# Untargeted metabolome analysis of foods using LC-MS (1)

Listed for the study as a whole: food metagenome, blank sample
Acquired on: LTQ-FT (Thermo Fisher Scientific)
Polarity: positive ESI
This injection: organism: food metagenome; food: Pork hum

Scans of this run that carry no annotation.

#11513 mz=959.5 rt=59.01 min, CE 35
485.3: 200
487.7: 227
503.5: 269
612.4: 130
621.1: 222
633.0: 79
698.4: 124
796.0: 73
810.3: 999
846.4: 122
899.2: 74
941.0: 99
944.3: 517

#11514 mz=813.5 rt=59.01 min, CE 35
337.2: 135
351.5: 94
421.4: 285
438.5: 65
439.4: 705
457.5: 849
579.5: 103
597.4: 432
613.5: 58
615.3: 999
632.9: 229
633.5: 74
716.9: 64
718.9: 85

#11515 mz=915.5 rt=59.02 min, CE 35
529.4: 150
827.1: 999

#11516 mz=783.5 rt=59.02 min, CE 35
310.2: 320
381.3: 388
421.4: 270
439.7: 521
455.2: 324
457.3: 326
475.3: 290
489.5: 366
535.2: 271
615.5: 324
620.8: 535
709.7: 666
739.4: 135
763.6: 999

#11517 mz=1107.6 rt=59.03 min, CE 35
445.5: 353
908.1: 124
935.8: 528
1005.1: 526
1021.4: 450
1041.6: 999
1043.3: 137
1063.2: 334
1090.8: 237

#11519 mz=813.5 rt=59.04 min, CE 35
356.1: 48
421.4: 113
439.5: 368
456.7: 172
457.4: 608
474.0: 46
579.6: 213
597.5: 165
615.2: 999
629.5: 70
633.2: 60
651.6: 92
787.3: 84
801.6: 53

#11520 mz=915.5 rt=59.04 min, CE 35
273.1: 231
277.2: 470
517.5: 152
701.8: 259
751.6: 293
811.7: 259
825.6: 232
886.2: 999
895.8: 242
897.0: 262

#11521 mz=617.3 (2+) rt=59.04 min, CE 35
233.3: 415
423.4: 999
437.5: 142
472.0: 149
474.6: 94
518.2: 291
552.4: 153
571.7: 408
598.8: 330
599.6: 786
726.9: 101
755.5: 357
778.7: 195
983.7: 173

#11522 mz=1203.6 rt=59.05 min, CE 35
782.5: 273
807.8: 288
1048.1: 999
1179.7: 302

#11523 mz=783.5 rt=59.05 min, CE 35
457.0: 403
483.5: 133
615.3: 610
655.6: 132
690.9: 266
717.4: 999

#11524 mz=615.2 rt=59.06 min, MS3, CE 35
351.0: 92
363.2: 71
365.0: 91
367.1: 49
421.5: 60
457.4: 116
509.0: 138
579.5: 197
597.5: 999

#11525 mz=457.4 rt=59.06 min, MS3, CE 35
273.3: 281
367.6: 999
438.4: 159
439.4: 193

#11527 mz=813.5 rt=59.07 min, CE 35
338.8: 53
351.3: 39
363.7: 39
365.3: 58
379.3: 53
421.4: 290
439.3: 656
457.4: 999
579.3: 65
596.8: 70
597.5: 318
614.8: 102
615.4: 874
633.1: 185

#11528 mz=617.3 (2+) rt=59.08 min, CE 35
189.0: 180
191.1: 221
223.4: 350
233.4: 158
351.2: 262
423.3: 879
441.6: 265
503.2: 178
512.9: 163
519.6: 157
537.5: 222
570.2: 250
599.1: 999
599.7: 625

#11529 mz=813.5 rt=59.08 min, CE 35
403.1: 118
421.4: 139
422.5: 153
439.4: 509
440.4: 261
457.3: 692
458.3: 332
580.0: 209
597.5: 134
598.3: 177
615.3: 775
616.2: 999
634.4: 249
679.5: 89

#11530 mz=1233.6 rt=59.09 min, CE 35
630.4: 120
807.8: 128
1075.9: 107
1189.7: 999

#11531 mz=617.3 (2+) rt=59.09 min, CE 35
201.2: 99
203.1: 82
233.1: 102
255.5: 131
272.9: 112
309.0: 97
369.3: 141
423.3: 999
431.0: 274
440.7: 130
599.4: 493
686.0: 47
696.6: 56
843.2: 56

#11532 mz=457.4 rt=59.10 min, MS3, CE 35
172.9: 536
199.2: 165
207.2: 242
219.4: 267
245.3: 465
257.2: 180
263.3: 999
370.0: 134
381.4: 134
391.3: 185
393.3: 124
421.2: 665
421.8: 480
439.4: 673

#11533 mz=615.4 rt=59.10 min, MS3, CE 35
303.0: 98
315.1: 208
351.1: 89
367.4: 89
377.3: 187
391.1: 58
403.2: 88
411.4: 112
433.2: 116
437.1: 105
439.4: 606
501.4: 107
579.5: 109
597.4: 999

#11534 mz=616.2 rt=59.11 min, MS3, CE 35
203.0: 235
291.7: 137
303.4: 142
339.4: 150
351.3: 340
391.3: 237
439.3: 466
440.5: 211
457.3: 290
570.8: 332
579.5: 241
580.4: 303
597.5: 999
598.5: 195

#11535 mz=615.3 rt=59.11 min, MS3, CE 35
227.5: 530
245.2: 335
289.2: 269
353.5: 422
393.2: 286
419.1: 514
421.5: 159
439.3: 999
486.6: 230
505.5: 292
521.7: 279
535.5: 147
543.7: 381
597.5: 800

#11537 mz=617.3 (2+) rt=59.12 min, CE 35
215.0: 210
231.4: 140
233.0: 325
352.2: 353
353.2: 168
423.4: 819
440.4: 314
521.7: 226
567.8: 209
587.6: 291
595.3: 329
599.1: 999
607.4: 210
996.0: 135

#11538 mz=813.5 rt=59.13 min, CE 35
381.3: 74
421.2: 292
422.4: 68
439.3: 615
440.5: 221
457.2: 829
458.3: 250
579.5: 110
597.3: 234
598.3: 113
615.3: 999
616.5: 338
633.1: 257
748.0: 55

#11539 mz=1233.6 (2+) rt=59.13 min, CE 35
1725.1: 388
1775.7: 365
1878.6: 635
1887.9: 839
1896.6: 792
1958.4: 760
1972.0: 313
1986.0: 411
1990.0: 566
1990.9: 362
1992.5: 662
1993.5: 340
1994.3: 419
1998.9: 999

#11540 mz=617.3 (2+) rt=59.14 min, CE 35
384.3: 316
394.7: 843
423.4: 858
442.1: 401
502.8: 209
579.4: 383
582.2: 197
598.6: 682
599.6: 999
604.0: 324
785.0: 619
813.3: 375
842.5: 575
1032.0: 647

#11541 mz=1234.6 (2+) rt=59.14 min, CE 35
1810.6: 155
1945.5: 162
1947.9: 230
1949.5: 157
1951.4: 512
1956.3: 109
1982.4: 106
1985.2: 236
1988.6: 145
1990.2: 385
1993.0: 336
1994.9: 103
1997.1: 69
1998.0: 999

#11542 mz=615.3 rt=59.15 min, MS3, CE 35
173.1: 113
303.1: 386
307.4: 135
427.5: 246
439.4: 999
546.5: 578
579.4: 145
597.4: 738

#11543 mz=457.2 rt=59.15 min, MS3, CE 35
193.4: 37
195.2: 120
213.4: 31
215.0: 50
229.2: 36
315.4: 53
317.2: 44
331.3: 87
369.4: 85
409.4: 77
421.3: 202
439.4: 999

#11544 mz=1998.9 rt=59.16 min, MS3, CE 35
1797.1: 73
1884.3: 65
1910.3: 97
1924.6: 83
1927.8: 70
1949.3: 408
1952.0: 165
1958.8: 326
1963.8: 88
1966.4: 301
1976.6: 94
1987.4: 999
1997.0: 65
1999.1: 53

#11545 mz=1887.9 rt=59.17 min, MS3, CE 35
1775.8: 413
1783.4: 122
1789.8: 431
1815.2: 140
1816.5: 71
1831.6: 149
1833.3: 999
1848.7: 340
1852.6: 197
1862.2: 102
1871.2: 580
1874.3: 112
1882.0: 65
1884.4: 459

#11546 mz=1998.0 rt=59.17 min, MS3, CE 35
1908.1: 129
1920.7: 364
1926.5: 270
1929.7: 279
1930.9: 274
1936.9: 297
1944.6: 123
1948.8: 109
1951.9: 113
1956.1: 114
1958.0: 117
1976.5: 127
1979.6: 325
1996.2: 999

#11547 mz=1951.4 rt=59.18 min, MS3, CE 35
1855.4: 39
1856.2: 574
1885.4: 68
1893.2: 356
1896.6: 39
1905.0: 38
1910.3: 26
1912.0: 44
1922.7: 999
1925.7: 127
1931.1: 39
1939.6: 48
1944.8: 49
1949.8: 68

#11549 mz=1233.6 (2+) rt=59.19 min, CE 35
1849.7: 238
1945.2: 999
1947.4: 339
1959.7: 395
1963.3: 189
1967.4: 238
1969.6: 392
1975.7: 194
1976.5: 197
1979.8: 264
1981.9: 288
1986.4: 218
1987.5: 821
1992.6: 287

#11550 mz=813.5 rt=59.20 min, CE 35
403.3: 89
421.4: 300
439.3: 468
440.4: 181
457.2: 867
458.2: 410
579.3: 61
597.4: 325
598.3: 204
615.3: 999
616.3: 338
633.1: 218
634.1: 165
710.2: 41

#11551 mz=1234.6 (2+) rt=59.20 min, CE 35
1914.6: 113
1921.7: 93
1928.3: 55
1940.2: 58
1942.7: 92
1956.9: 175
1962.7: 77
1985.5: 71
1989.8: 999
1992.5: 81
1994.0: 93
1996.7: 55
1997.5: 61
1999.7: 58

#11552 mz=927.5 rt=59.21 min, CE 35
374.2: 592
496.2: 175
587.3: 408
631.5: 248
673.6: 301
720.4: 883
721.1: 883
777.0: 393
794.5: 420
813.2: 611
865.8: 469
885.5: 999
900.5: 375
909.5: 541

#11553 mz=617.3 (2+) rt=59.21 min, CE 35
283.4: 105
355.3: 122
405.2: 251
415.7: 117
423.4: 941
470.4: 161
471.3: 356
569.0: 103
585.5: 133
599.4: 999
685.5: 118
755.3: 476
907.0: 124
924.7: 182

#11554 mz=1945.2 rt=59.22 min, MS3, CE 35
1848.9: 393
1863.7: 247
1889.6: 999
1909.8: 939
1913.3: 272
1914.3: 246
1915.9: 272
1918.2: 236
1921.7: 265
1927.6: 204
1930.5: 717
1936.6: 374
1941.3: 240
1945.2: 342

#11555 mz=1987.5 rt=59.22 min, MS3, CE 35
1883.1: 81
1908.6: 122
1924.4: 90
1932.9: 81
1939.7: 999
1945.7: 97
1951.9: 69
1965.9: 107
1973.3: 169
1974.5: 317
1975.3: 90
1981.4: 859
1983.4: 177
1987.3: 138

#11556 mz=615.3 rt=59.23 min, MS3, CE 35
229.4: 131
291.4: 129
293.3: 271
316.9: 152
317.5: 173
329.7: 171
347.2: 281
421.5: 259
437.2: 155
439.3: 745
579.1: 999
579.8: 160
597.0: 857
597.7: 924

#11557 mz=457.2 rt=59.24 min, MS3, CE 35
163.7: 229
187.2: 184
221.3: 166
231.2: 31
263.1: 169
289.2: 109
301.3: 54
317.5: 32
327.4: 99
329.4: 101
387.3: 186
421.3: 645
427.7: 90
439.5: 999

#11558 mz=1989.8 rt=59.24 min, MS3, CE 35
1837.8: 185
1864.9: 178
1876.9: 226
1913.7: 70
1938.2: 79
1940.8: 66
1946.3: 109
1955.0: 160
1959.2: 219
1962.3: 93
1970.4: 150
1974.4: 60
1976.9: 141
1983.8: 999

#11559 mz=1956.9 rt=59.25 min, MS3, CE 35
1861.8: 464
1878.0: 194
1897.8: 345
1904.5: 999
1905.9: 213
1919.6: 389
1926.4: 233
1927.2: 271
1934.4: 445
1937.9: 302
1940.2: 844
1948.0: 338
1951.0: 319
1952.4: 349

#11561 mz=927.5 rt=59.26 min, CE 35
253.8: 326
471.7: 999
517.4: 694
532.4: 464
561.5: 601
722.1: 601

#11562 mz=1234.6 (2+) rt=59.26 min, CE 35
1856.4: 325
1933.1: 999
1933.7: 236
1936.6: 415
1937.3: 311
1962.4: 426
1964.1: 407
1964.9: 505
1966.6: 283
1968.7: 838
1974.6: 283
1984.0: 359
1988.8: 294
1989.7: 547

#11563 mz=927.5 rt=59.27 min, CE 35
625.2: 559
653.4: 163
803.6: 506
893.8: 260
897.2: 999

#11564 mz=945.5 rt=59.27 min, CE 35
347.1: 249
399.2: 223
410.9: 211
421.6: 277
430.8: 117
439.3: 677
457.2: 224
487.9: 135
609.2: 111
615.3: 999
865.6: 260
927.5: 60

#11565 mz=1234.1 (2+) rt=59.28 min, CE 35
1831.9: 185
1908.2: 149
1930.0: 140
1939.1: 177
1965.2: 210
1973.4: 165
1974.7: 421
1984.2: 125
1986.7: 999
1988.8: 191
1990.1: 170
1993.2: 192
1994.3: 142
1995.8: 239

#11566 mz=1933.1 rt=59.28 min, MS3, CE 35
1771.5: 172
1797.9: 230
1800.0: 327
1837.3: 590
1886.5: 233
1890.9: 999
1893.7: 996
1900.7: 193
1902.2: 166
1914.5: 498
1916.1: 267
1917.6: 215
1928.8: 298
1931.0: 148

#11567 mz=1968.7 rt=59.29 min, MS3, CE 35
1620.6: 94
1716.3: 619
1750.6: 187
1841.0: 187
1875.5: 94
1883.6: 119
1897.6: 133
1905.8: 308
1936.4: 138
1943.5: 615
1946.6: 255
1951.1: 323
1961.2: 999
1962.2: 114

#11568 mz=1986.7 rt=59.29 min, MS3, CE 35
1833.1: 106
1849.3: 66
1889.6: 74
1911.9: 97
1938.3: 915
1949.1: 62
1953.7: 390
1966.6: 78
1967.6: 101
1969.1: 581
1972.9: 75
1975.7: 69
1979.6: 97
1982.6: 999

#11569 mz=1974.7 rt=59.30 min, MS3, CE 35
1839.0: 204
1875.4: 179
1905.1: 135
1917.6: 87
1926.4: 296
1934.3: 227
1942.3: 118
1947.2: 148
1948.2: 89
1951.0: 704
1952.6: 106
1967.8: 240
1970.9: 110
1971.8: 999

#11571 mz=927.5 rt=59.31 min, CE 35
361.5: 418
437.0: 121
454.4: 245
583.7: 320
738.5: 69
777.7: 116
795.0: 337
880.3: 615
883.3: 135
906.0: 999
908.8: 201
909.4: 183
927.9: 113

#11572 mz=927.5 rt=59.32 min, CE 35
643.7: 161
756.8: 56
792.7: 152
875.1: 999
892.4: 426
896.4: 207
927.6: 71

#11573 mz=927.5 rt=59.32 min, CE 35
438.3: 245
896.1: 159
898.4: 628
907.1: 999
911.4: 77
912.6: 107

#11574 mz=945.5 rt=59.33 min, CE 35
411.5: 210
421.3: 919
423.3: 110
439.3: 670
457.4: 669
535.1: 79
571.5: 147
597.2: 520
615.3: 999
616.0: 138
643.3: 82
729.4: 234
887.7: 95
909.2: 102

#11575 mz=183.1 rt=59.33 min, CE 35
129.0: 112
146.9: 541
165.0: 999

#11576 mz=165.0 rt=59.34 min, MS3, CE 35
69.0: 39
128.9: 351
143.7: 38
146.9: 999

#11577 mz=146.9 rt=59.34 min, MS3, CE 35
68.9: 999
75.0: 59
102.9: 56
111.1: 179
128.9: 190

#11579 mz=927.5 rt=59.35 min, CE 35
549.7: 336
552.4: 239
634.8: 130
701.6: 69
746.4: 237
810.7: 312
893.3: 999
896.8: 498
913.5: 554

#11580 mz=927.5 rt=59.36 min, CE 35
316.1: 799
615.0: 896
813.2: 999
852.4: 528
869.6: 747

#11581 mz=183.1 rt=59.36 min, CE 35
129.0: 107
146.9: 533
165.0: 999

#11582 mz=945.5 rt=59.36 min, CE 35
419.5: 168
421.3: 164
423.7: 179
437.2: 128
439.4: 999
457.3: 725
571.2: 216
588.5: 146
597.3: 906
612.1: 213
614.0: 160
615.3: 924
736.1: 263
930.1: 157

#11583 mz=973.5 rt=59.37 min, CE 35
415.4: 35
437.6: 28
619.4: 32
644.8: 78
696.6: 126
811.5: 49
828.7: 128
929.2: 269
944.7: 177
948.5: 999
949.2: 125
951.1: 43
951.9: 119
959.1: 120

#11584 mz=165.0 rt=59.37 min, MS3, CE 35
68.9: 24
110.7: 24
121.1: 22
129.0: 209
147.0: 999

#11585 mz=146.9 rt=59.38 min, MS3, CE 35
68.9: 999
128.7: 116

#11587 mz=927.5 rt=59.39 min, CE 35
713.5: 99
863.1: 496
863.9: 520
911.7: 548
912.6: 499
913.7: 590
917.1: 999

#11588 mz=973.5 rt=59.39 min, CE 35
317.2: 81
380.1: 401
425.4: 61
437.3: 175
455.8: 144
534.6: 60
627.1: 189
760.1: 162
826.7: 478
903.3: 164
953.8: 999
955.7: 91

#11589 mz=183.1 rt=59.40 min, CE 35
128.9: 95
146.9: 499
165.0: 999

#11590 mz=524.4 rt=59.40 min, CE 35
184.1: 114
506.5: 999

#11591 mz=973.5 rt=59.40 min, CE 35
649.6: 94
659.0: 351
685.2: 125
783.7: 64
843.3: 130
903.7: 340
960.6: 999

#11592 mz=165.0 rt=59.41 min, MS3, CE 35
90.8: 33
104.2: 62
128.9: 165
146.8: 999

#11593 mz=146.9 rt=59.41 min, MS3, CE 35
68.9: 999
103.0: 120
110.8: 65
119.0: 85
128.8: 307

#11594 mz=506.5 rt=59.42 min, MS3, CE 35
162.9: 32
181.1: 21
311.5: 40
447.4: 999

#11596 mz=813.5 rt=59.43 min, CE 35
365.0: 50
381.2: 75
403.6: 43
421.3: 263
437.5: 40
439.4: 829
457.2: 544
579.2: 75
597.4: 322
615.4: 999
633.1: 232
637.0: 36
652.0: 56
795.6: 69

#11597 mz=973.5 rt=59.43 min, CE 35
455.5: 491
552.5: 602
587.2: 496
665.9: 308
673.5: 750
722.5: 888
757.9: 999
765.4: 375
838.1: 202
916.0: 216
930.5: 455
947.0: 529
955.0: 445
955.8: 827

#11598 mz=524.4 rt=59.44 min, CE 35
184.1: 201
437.2: 52
447.4: 22
505.9: 93
506.6: 999

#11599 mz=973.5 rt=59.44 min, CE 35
397.9: 382
659.3: 614
672.7: 116
810.7: 81
840.8: 999
875.0: 814
916.0: 901
930.4: 843
947.8: 711
956.3: 776

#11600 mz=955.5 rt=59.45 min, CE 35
386.2: 393
646.6: 201
745.1: 550
804.6: 999
831.5: 626
851.0: 541
896.8: 604
899.8: 641

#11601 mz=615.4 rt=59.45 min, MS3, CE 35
193.3: 138
207.0: 126
262.9: 138
283.2: 174
309.3: 264
365.0: 451
381.3: 230
403.3: 193
439.2: 440
441.5: 150
457.5: 124
543.5: 290
579.7: 229
597.5: 999

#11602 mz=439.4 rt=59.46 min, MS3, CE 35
174.8: 174
197.4: 643
231.3: 77
265.2: 516
295.4: 67
311.4: 91
363.4: 277
381.3: 291
409.6: 276
421.5: 999

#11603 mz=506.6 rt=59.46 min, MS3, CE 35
278.4: 27
447.4: 999
488.3: 40

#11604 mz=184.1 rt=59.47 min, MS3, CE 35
85.9: 999
125.0: 574

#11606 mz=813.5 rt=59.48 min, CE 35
313.2: 34
365.2: 42
381.5: 82
399.4: 60
421.3: 204
439.4: 603
457.5: 527
579.4: 38
597.4: 215
615.3: 999
632.9: 263
651.3: 37
761.2: 50
795.1: 66

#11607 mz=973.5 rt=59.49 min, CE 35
323.1: 178
611.5: 392
620.3: 348
684.5: 562
828.1: 779
836.6: 503
894.0: 999
904.7: 277

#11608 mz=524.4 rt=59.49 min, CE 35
184.0: 166
258.4: 23
432.7: 45
506.5: 999

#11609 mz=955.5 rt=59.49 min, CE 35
417.4: 198
683.8: 192
694.2: 122
791.2: 702
809.3: 271
857.8: 999
921.4: 246

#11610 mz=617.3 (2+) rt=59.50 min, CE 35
221.1: 196
422.4: 241
525.1: 495
589.8: 148
598.6: 111
599.2: 367
602.7: 510
769.0: 257
847.9: 999
1148.7: 384

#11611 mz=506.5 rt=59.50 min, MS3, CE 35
299.1: 24
447.4: 999

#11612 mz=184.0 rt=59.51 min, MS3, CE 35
86.0: 999
125.1: 432

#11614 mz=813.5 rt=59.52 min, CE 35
297.2: 38
351.1: 76
381.4: 136
421.4: 441
439.2: 669
456.8: 192
457.5: 794
579.4: 173
597.4: 260
615.2: 999
721.5: 73
777.8: 201
794.6: 59
795.6: 58
